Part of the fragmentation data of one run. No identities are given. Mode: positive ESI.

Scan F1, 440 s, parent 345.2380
105.034|8;
139.112|10;
152.967|5;
155.955|8;
163.073|5;
164.104|5;
235.240|6;
256.319|7;
277.303|6;
279.233|6;
282.210|6;
315.242|6;
317.210|8;
345.238|100

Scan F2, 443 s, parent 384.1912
115.055|5;
158.974|5;
183.835|4;
201.142|5;
228.070|5;
262.203|5;
267.053|5;
272.069|8;
296.778|4;
302.141|4;
326.203|5;
339.250|5;
369.430|6;
384.192|100

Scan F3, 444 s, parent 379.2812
103.074|10;
183.992|6;
210.833|8;
235.182|9;
235.212|6;
242.828|9;
298.037|8;
311.265|8;
315.264|6;
338.180|6;
349.194|7;
353.185|6;
368.344|8;
379.281|100

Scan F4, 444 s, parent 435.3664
133.084|28;
177.111|26;
195.124|16;
239.155|53;
241.249|16;
283.245|16;
285.286|26;
299.190|15;
323.187|15;
325.204|29;
329.306|20;
347.302|16;
356.176|16;
435.366|100

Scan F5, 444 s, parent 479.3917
117.072|96;
122.095|78;
133.089|90;
157.100|96;
177.111|96;
239.144|90;
241.259|100;
257.151|88;
265.137|80;
271.108|74;
330.303|78;
333.203|92;
405.334|76;
441.263|78

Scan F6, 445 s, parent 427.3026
157.098|9;
203.758|11;
296.953|9;
314.148|12;
326.170|9;
383.306|8;
384.177|15;
397.098|8;
413.396|10;
425.226|11;
425.284|100;
425.338|11;
425.383|15;
427.300|85

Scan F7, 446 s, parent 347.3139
92.982|29;
133.082|38;
151.097|100;
152.104|49;
155.178|38;
205.196|48;
226.255|46;
233.224|37;
269.243|48;
284.257|38;
318.197|46;
328.291|35;
332.303|50;
347.319|39

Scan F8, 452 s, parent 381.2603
95.090|34;
189.206|36;
211.210|34;
213.079|29;
223.149|76;
256.125|38;
298.351|55;
313.262|30;
314.205|35;
337.903|30;
357.165|32;
379.279|100;
379.718|31;
381.263|90

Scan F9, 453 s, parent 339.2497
97.084|30;
98.108|43;
147.044|38;
201.184|34;
219.867|26;
240.224|31;
266.897|31;
272.940|43;
273.196|25;
305.283|26;
325.273|25;
337.106|100;
337.292|30;
339.249|88

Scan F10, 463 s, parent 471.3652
123.087|2;
256.960|3;
282.843|2;
323.044|2;
353.964|3;
381.419|2;
381.726|2;
387.432|2;
389.142|3;
405.350|2;
442.129|2;
451.388|2;
469.465|3;
471.365|100

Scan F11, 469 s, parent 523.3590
96.020|6;
149.139|6;
159.113|6;
165.057|6;
171.110|7;
191.062|8;
203.182|7;
233.154|6;
280.265|6;
301.183|6;
407.803|7;
520.352|6;
521.349|15;
523.359|100

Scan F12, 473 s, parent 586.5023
225.214|39;
226.965|71;
227.127|36;
312.247|65;
315.230|100;
316.229|58;
330.248|38;
451.219|37;
568.479|68;
583.395|77;
583.893|47;
583.899|37;
584.364|40;
584.393|76

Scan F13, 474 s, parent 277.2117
277.128|26;
277.178|100

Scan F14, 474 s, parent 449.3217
133.098|6;
148.964|8;
294.943|6;
327.174|7;
341.321|6;
368.191|8;
375.182|6;
381.300|10;
400.946|6;
407.287|6;
441.815|7;
446.206|9;
447.311|6;
449.322|100

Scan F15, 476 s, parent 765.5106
132.995|30;
321.222|23;
366.155|25;
371.188|24;
384.324|24;
425.281|23;
449.331|28;
458.448|26;
656.075|29;
720.129|24;
729.474|31;
763.523|100;
765.504|54;
765.519|31

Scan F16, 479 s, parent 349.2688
139.110|5;
190.960|5;
209.058|8;
257.864|6;
259.243|6;
270.263|5;
296.038|7;
332.071|4;
333.048|5;
335.201|6;
339.702|8;
347.253|11;
347.409|6;
349.272|100

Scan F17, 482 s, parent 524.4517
125.850|21;
177.115|18;
209.121|20;
225.263|22;
283.173|40;
320.861|22;
357.327|25;
377.713|20;
428.938|19;
459.336|21;
489.403|20;
503.371|21;
507.426|100;
508.428|80

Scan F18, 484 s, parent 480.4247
126.100|29;
148.117|25;
261.128|33;
262.961|28;
273.117|36;
362.224|32;
441.326|26;
442.515|25;
444.963|23;
463.401|100;
464.447|31;
469.147|24;
477.356|30;
478.370|27

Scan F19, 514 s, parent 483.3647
225.953|10;
227.953|15;
277.251|9;
341.274|12;
364.850|7;
383.264|14;
384.274|12;
389.798|4;
466.409|7;
478.544|6;
480.361|12;
481.351|7;
481.361|9;
483.365|100

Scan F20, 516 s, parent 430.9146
79.076|26;
90.976|22;
218.191|31;
226.952|100;
227.961|17;
228.957|30;
294.942|28;
362.926|24;
365.138|31;
411.367|23;
416.241|18;
427.903|22;
429.287|19;
429.316|19

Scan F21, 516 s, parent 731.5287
135.004|33;
184.886|40;
330.191|39;
374.982|30;
523.173|31;
526.821|29;
592.491|28;
695.449|30;
704.559|39;
727.979|32;
728.016|28;
729.452|35;
729.498|51;
731.525|100

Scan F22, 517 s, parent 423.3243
121.101|32;
226.960|73;
229.268|34;
233.226|50;
261.211|38;
287.262|34;
337.859|43;
352.894|48;
353.152|44;
361.307|40;
385.171|45;
421.233|35;
421.374|52;
423.319|100

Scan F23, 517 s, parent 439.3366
214.914|10;
215.089|19;
238.908|24;
282.003|9;
307.185|15;
340.267|15;
371.157|9;
399.278|11;
422.322|14;
437.247|12;
437.321|10;
439.335|100

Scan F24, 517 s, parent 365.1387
132.083|6;
151.097|6;
157.902|4;
158.963|7;
226.948|16;
227.956|2;
276.317|6;
291.232|4;
294.933|5;
312.957|4;
313.961|4;
328.248|4;
363.311|5;
365.136|100

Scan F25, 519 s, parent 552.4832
226.947|84;
231.116|100;
250.256|87;
265.108|87;
284.321|78;
293.994|95;
442.033|91;
516.465|85;
535.459|96;
544.427|87;
549.360|93;
550.400|95;
550.705|100;
550.892|82

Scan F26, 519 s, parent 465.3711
200.953|25;
226.953|20;
313.306|24;
407.304|20;
421.337|28;
421.783|31;
423.313|22;
442.167|16;
445.387|36;
447.397|24;
448.416|27;
462.390|22;
463.357|22;
465.366|100

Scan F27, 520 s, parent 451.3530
178.986|64;
179.103|52;
256.271|42;
350.807|52;
368.321|42;
381.275|45;
381.333|55;
407.340|69;
408.349|61;
431.393|40;
448.323|39;
448.842|49;
448.892|62;
449.373|100

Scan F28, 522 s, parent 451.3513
123.968|34;
170.187|36;
178.988|50;
197.120|42;
198.228|35;
198.851|35;
317.228|37;
349.306|31;
405.338|32;
406.364|35;
449.078|38;
449.197|38;
449.374|100;
451.354|70

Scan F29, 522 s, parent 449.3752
134.087|44;
178.988|46;
195.116|43;
205.150|51;
243.941|46;
255.273|100;
257.247|51;
352.808|41;
358.818|48;
381.289|54;
381.339|41;
447.336|47;
447.383|43;
449.375|99

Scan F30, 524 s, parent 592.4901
138.055|9;
151.986|9;
231.137|10;
263.161|12;
560.900|11;
566.713|10;
572.032|11;
573.533|9;
585.554|9;
589.418|13;
589.723|11;
590.052|11;
590.250|9;
592.490|100

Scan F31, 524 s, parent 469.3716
221.111|47;
245.939|52;
254.242|53;
277.874|65;
359.693|47;
366.768|47;
383.205|62;
385.167|47;
400.806|54;
402.306|60;
442.028|58;
445.340|46;
466.834|61;
467.360|100

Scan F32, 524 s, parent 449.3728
172.848|20;
226.950|26;
242.926|52;
259.034|65;
259.057|31;
329.215|33;
354.316|21;
366.150|31;
381.296|33;
381.337|30;
410.435|30;
447.363|19;
447.406|34;
449.372|100

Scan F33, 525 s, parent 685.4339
128.954|12;
161.085|9;
199.151|11;
278.180|9;
429.103|9;
582.405|12;
582.881|10;
621.515|12;
652.410|14;
666.722|9;
682.470|20;
682.816|11;
683.113|17;
685.433|100

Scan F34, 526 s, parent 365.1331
83.965|8;
105.034|9;
156.104|10;
158.965|15;
182.782|7;
226.952|11;
258.248|7;
264.823|9;
292.362|7;
316.747|7;
330.781|7;
363.162|9;
363.209|8;
365.135|100

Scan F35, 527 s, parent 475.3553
201.959|78;
264.134|92;
270.977|80;
339.838|86;
343.959|61;
361.323|63;
412.180|69;
434.338|69;
441.318|90;
473.234|75;
473.295|100;
473.338|86;
473.832|67;
475.356|98

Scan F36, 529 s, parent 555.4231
132.983|17;
217.072|22;
243.949|16;
294.919|13;
337.248|14;
375.379|14;
386.059|15;
420.786|15;
431.915|16;
471.283|21;
512.458|14;
551.850|16;
553.356|15;
555.417|100

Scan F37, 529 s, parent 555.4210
259.019|13;
280.895|16;
284.311|18;
352.907|17;
418.385|16;
509.300|15;
512.521|13;
538.526|33;
540.528|14;
551.200|16;
551.504|20;
551.873|13;
553.371|13;
555.421|100

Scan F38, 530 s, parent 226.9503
93.117|22;
116.954|26;
128.963|26;
139.998|22;
143.029|35;
154.148|27;
158.965|100;
159.017|11;
161.972|22;
163.969|32;
186.974|28;
225.104|23;
225.191|26

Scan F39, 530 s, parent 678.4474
184.897|24;
495.266|20;
524.108|19;
551.310|21;
657.738|25;
663.455|23;
675.546|27;
675.803|25;
675.913|30;
676.453|24;
676.485|44;
676.525|23;
676.615|19;
678.448|100

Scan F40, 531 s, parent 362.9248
158.939|19;
158.958|41;
167.815|12;
174.985|11;
196.997|14;
226.950|100;
227.019|17;
227.954|15;
244.917|13;
294.939|17;
360.192|16;
360.309|11;
361.192|26;
361.323|13

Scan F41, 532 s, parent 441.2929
135.113|16;
158.962|21;
226.946|21;
239.925|13;
262.906|11;
306.901|18;
374.196|14;
380.825|15;
407.361|14;
422.470|13;
424.370|10;
425.371|15;
439.247|13;
441.298|100

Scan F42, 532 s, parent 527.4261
156.945|9;
184.884|9;
199.098|11;
226.956|12;
236.224|12;
264.276|14;
367.371|12;
419.677|14;
453.167|11;
463.328|11;
502.353|11;
505.324|12;
525.809|9;
527.425|100

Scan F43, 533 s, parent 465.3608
158.965|34;
226.949|60;
298.244|13;
362.917|24;
382.719|29;
395.335|24;
397.233|18;
407.293|34;
455.096|26;
463.200|52;
463.372|34;
465.365|100

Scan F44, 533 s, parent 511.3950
242.925|12;
318.854|11;
346.215|10;
354.264|9;
362.319|10;
363.790|9;
372.800|11;
380.138|9;
441.356|11;
442.293|9;
446.846|9;
494.440|11;
501.934|10;
511.395|100

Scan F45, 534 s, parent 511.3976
142.941|11;
151.077|15;
187.034|12;
210.976|10;
226.952|16;
228.082|10;
296.189|14;
306.896|15;
369.166|11;
379.885|14;
390.853|12;
470.372|17;
508.497|14;
511.398|100

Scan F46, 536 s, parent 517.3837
161.100|57;
199.095|42;
226.952|100;
227.956|63;
233.117|69;
235.140|38;
242.919|42;
243.940|58;
381.132|39;
430.903|42;
433.348|34;
438.184|34;
449.045|42;
515.359|86

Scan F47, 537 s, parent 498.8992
158.965|27;
184.895|19;
226.952|100;
276.165|16;
294.944|17;
295.936|18;
362.927|21;
363.923|19;
430.923|25;
461.364|24;
495.334|26;
497.241|21;
497.308|19;
497.381|19

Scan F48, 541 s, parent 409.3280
125.132|11;
175.193|9;
197.059|10;
226.845|11;
227.977|8;
250.178|13;
298.220|9;
306.666|9;
320.873|8;
349.165|15;
368.062|16;
370.008|10;
374.817|12;
409.330|100

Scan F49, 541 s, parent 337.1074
115.053|12;
123.109|9;
124.090|8;
135.122|9;
173.071|11;
182.099|8;
187.216|9;
199.000|8;
265.245|7;
303.311|8;
321.318|9;
335.179|16;
335.205|9;
337.107|100

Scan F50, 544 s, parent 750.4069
133.085|30;
235.088|30;
331.144|58;
472.165|34;
693.335|53;
695.340|38;
695.445|35;
702.855|31;
709.375|100;
710.377|80;
711.388|38;
712.376|41;
728.524|35;
747.156|32

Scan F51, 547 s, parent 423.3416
153.002|23;
172.133|25;
216.920|16;
228.865|10;
308.261|24;
354.264|25;
394.276|18;
405.459|23;
417.421|9;
417.779|8;
420.317|21;
421.249|26;
421.330|28;
423.343|100

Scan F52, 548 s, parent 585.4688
158.978|10;
226.954|9;
227.203|20;
271.279|9;
311.932|11;
378.909|11;
468.708|8;
544.354|11;
561.700|16;
566.100|9;
582.456|12;
583.374|11;
583.824|12;
585.469|100

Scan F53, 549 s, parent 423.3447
133.984|35;
207.062|32;
216.923|29;
218.924|31;
226.950|22;
228.846|26;
287.127|29;
323.184|29;
358.133|33;
421.190|24;
421.254|22;
421.321|33;
421.374|21;
423.346|100

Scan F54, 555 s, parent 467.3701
93.024|11;
205.881|2;
213.798|16;
261.910|8;
319.213|12;
324.867|12;
334.913|15;
378.463|14;
464.742|13;
465.369|12;
467.369|100

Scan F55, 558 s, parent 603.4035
248.167|45;
276.933|43;
317.177|60;
318.173|45;
337.095|45;
430.905|39;
469.350|54;
566.625|47;
580.389|45;
600.372|75;
600.767|41;
600.903|41;
601.417|100;
603.412|78

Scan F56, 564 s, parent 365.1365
158.960|23;
221.822|5;
223.057|5;
226.950|30;
239.875|5;
258.740|5;
267.984|5;
279.139|6;
314.360|6;
320.869|5;
325.865|7;
340.744|5;
363.236|5;
365.133|100

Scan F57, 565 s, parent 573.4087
184.205|27;
226.954|50;
287.171|28;
487.717|26;
568.340|33;
569.866|29;
570.057|34;
570.355|31;
570.391|26;
570.717|37;
571.401|32;
571.785|26;
571.845|33;
573.408|100

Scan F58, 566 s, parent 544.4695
167.905|31;
185.884|28;
226.947|35;
240.233|24;
241.846|26;
252.747|22;
259.025|25;
301.204|29;
336.927|29;
524.832|37;
541.450|26;
541.857|37;
542.641|24;
544.466|100

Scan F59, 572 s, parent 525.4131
184.889|13;
184.911|6;
226.947|14;
250.259|20;
320.886|15;
383.084|10;
386.903|14;
451.367|14;
493.337|15;
522.409|8;
522.596|8;
523.223|16;
523.606|14;
525.416|100

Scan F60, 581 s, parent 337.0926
156.991|67;
254.852|73;
255.965|62;
285.931|56;
293.233|82;
293.287|60;
302.843|58;
307.925|100;
311.908|84;
316.845|44;
321.211|78;
321.311|84;
329.193|67;
335.219|80

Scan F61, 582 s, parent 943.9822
150.110|98;
345.112|84;
350.170|88;
351.255|73;
417.884|51;
477.726|100;
512.706|61;
576.316|90;
789.832|82;
809.503|53;
823.442|73;
831.801|67;
875.375|55;
886.137|73

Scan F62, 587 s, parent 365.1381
95.076|20;
200.987|8;
233.078|9;
236.236|10;
241.094|11;
283.131|9;
307.873|12;
324.143|12;
325.208|14;
325.998|13;
334.352|9;
341.237|9;
350.945|9;
365.137|100

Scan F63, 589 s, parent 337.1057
167.822|11;
182.911|7;
187.055|12;
209.086|7;
245.780|10;
266.039|9;
277.188|7;
293.178|8;
311.188|5;
312.204|9;
321.314|6;
332.245|9;
334.108|11;
337.104|100

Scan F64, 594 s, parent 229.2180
93.003|43;
116.952|32;
131.863|34;
137.042|37;
145.921|34;
145.960|31;
158.963|43;
163.942|38;
174.036|31;
186.958|100;
190.138|42;
193.983|32;
204.963|58;
216.135|42

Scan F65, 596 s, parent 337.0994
93.030|12;
195.061|12;
218.006|12;
246.918|11;
263.190|14;
283.801|11;
290.910|10;
297.118|11;
313.190|18;
315.975|4;
335.143|10;
337.103|100

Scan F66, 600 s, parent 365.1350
233.084|29;
243.108|26;
251.082|31;
300.914|19;
302.799|22;
314.918|33;
363.266|36;
365.136|100

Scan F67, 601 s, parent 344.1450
78.788|5;
105.035|38;
163.073|100;
164.082|37

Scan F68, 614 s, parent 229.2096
97.978|58;
128.949|100;
145.931|47;
146.928|50;
161.907|33;
163.941|38;
181.949|63;
186.957|38;
188.952|19;
204.971|51

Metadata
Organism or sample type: Homo sapiens
Mass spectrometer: maXis
Sample: extract: ethanol-water (1:1); material: skin swab; clinical group: healthy; method: electrospray ionization (positive), C18 reverse phase, maXis Impact
Study: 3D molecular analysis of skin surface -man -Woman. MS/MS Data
